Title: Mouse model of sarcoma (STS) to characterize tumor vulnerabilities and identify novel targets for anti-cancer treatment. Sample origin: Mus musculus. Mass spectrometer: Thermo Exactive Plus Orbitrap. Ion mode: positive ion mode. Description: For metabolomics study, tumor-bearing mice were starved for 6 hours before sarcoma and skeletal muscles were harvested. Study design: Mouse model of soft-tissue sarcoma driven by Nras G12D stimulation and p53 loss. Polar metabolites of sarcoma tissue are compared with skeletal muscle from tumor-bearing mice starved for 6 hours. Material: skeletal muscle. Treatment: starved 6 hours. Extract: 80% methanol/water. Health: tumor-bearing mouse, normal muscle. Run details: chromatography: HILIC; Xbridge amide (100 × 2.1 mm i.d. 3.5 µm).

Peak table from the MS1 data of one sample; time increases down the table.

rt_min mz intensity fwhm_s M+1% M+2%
1.42 125.071 4.1e4 23 - -
1.42 231.100 2.1e4 17 - -
1.42 363.274 1.9e4 17 - -
1.44 215.126 4.4e4 21 - -
1.44 257.136 2.4e4 18 - -
1.44 437.304 2.0e4 17 - -
1.47 788.617 2.2e5 21 48 14
1.47 491.293 2.1e5 7 28 -
1.47 813.686 1.3e5 21 55 23
1.47 760.585 8.5e4 29 42 16
1.47 758.570 5.2e4 22 51 -
1.47 786.602 4.6e4 21 44 -
1.47 536.351 4.4e4 7 - -
1.47 730.576 3.3e4 20 47 -
1.47 357.148 2.8e4 11 - -
1.47 243.102 2.8e4 10 - -
1.47 663.455 2.7e4 18 44 -
1.47 634.542 2.6e4 13 46 -
1.47 335.166 2.4e4 10 - -
1.47 508.320 2.2e4 6 - -
1.47 814.633 2.0e4 17 52 -
1.49 344.226 3.4e5 7 18 -
1.49 330.210 2.6e5 7 17 -
1.49 358.242 2.0e5 7 - -
1.49 317.152 1.6e5 8 17 -
1.49 520.356 6.7e4 7 35 -
1.49 316.195 6.2e4 7 - -
1.49 492.325 3.8e4 6 - -
1.49 371.163 3.7e4 10 - -
1.49 355.227 3.5e4 8 - -
1.49 655.317 3.2e4 8 37 -
1.49 349.181 3.2e4 8 - -
1.49 475.298 2.9e4 6 - -
1.49 302.152 2.2e4 8 - -
1.49 516.210 2.1e4 8 - -
1.49 385.179 1.9e4 7 - -
1.51 503.330 3.7e4 6 - -
1.51 399.212 2.1e4 6 - -
1.51 534.372 2.0e4 7 - -
1.54 585.272 1.1e5 7 33 -
